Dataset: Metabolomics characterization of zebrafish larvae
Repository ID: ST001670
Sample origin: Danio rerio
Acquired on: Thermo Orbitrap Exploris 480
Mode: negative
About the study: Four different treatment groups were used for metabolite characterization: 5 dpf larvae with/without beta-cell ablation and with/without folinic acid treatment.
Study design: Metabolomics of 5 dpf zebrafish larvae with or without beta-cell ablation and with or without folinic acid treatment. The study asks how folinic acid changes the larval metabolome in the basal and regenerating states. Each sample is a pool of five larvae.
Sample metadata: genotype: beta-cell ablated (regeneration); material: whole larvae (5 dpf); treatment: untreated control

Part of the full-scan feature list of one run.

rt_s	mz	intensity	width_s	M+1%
415	283.130	6.7e4	4	-
416	117.019	5.9e5	4	13
416	210.089	2.4e5	7	13
416	473.262	1.3e5	5	-
416	485.069	6.1e4	18	-
416	76.040	4.7e5	6	-
416	119.026	1.9e5	4	-
416	123.037	1.7e5	5	-
416	340.095	9.3e4	3	-
417	103.022	1.7e5	6	-
417	388.100	7.0e4	5	-
418	333.117	3.5e5	5	-
418	127.001	2.6e5	44	-
418	110.072	2.3e5	3	-
418	496.228	1.6e5	4	-
418	386.083	1.5e5	5	-
418	175.063	1.1e5	5	-
418	572.273	6.9e4	7	-
418	295.998	6.8e5	4	-
418	415.135	6.6e5	4	16
418	449.154	5.9e5	4	22
418	429.236	5.4e5	4	18
418	242.078	4.0e5	4	-
418	208.048	3.0e5	5	-
418	317.073	2.5e5	22	-
418	420.102	2.4e5	6	-
418	318.113	2.0e5	4	-
418	278.076	1.9e5	5	-
418	208.077	1.7e5	5	-
418	145.051	1.5e5	13	-
418	253.111	1.4e5	3	-
418	376.121	1.3e5	4	-
418	372.214	1.3e5	7	-
418	264.060	1.3e5	5	-
418	166.074	1.0e5	5	-
418	375.118	1.0e5	6	-
418	471.136	1.0e5	3	-
418	431.108	9.1e4	4	-
418	294.050	9.0e4	4	-
418	235.100	7.9e4	5	-
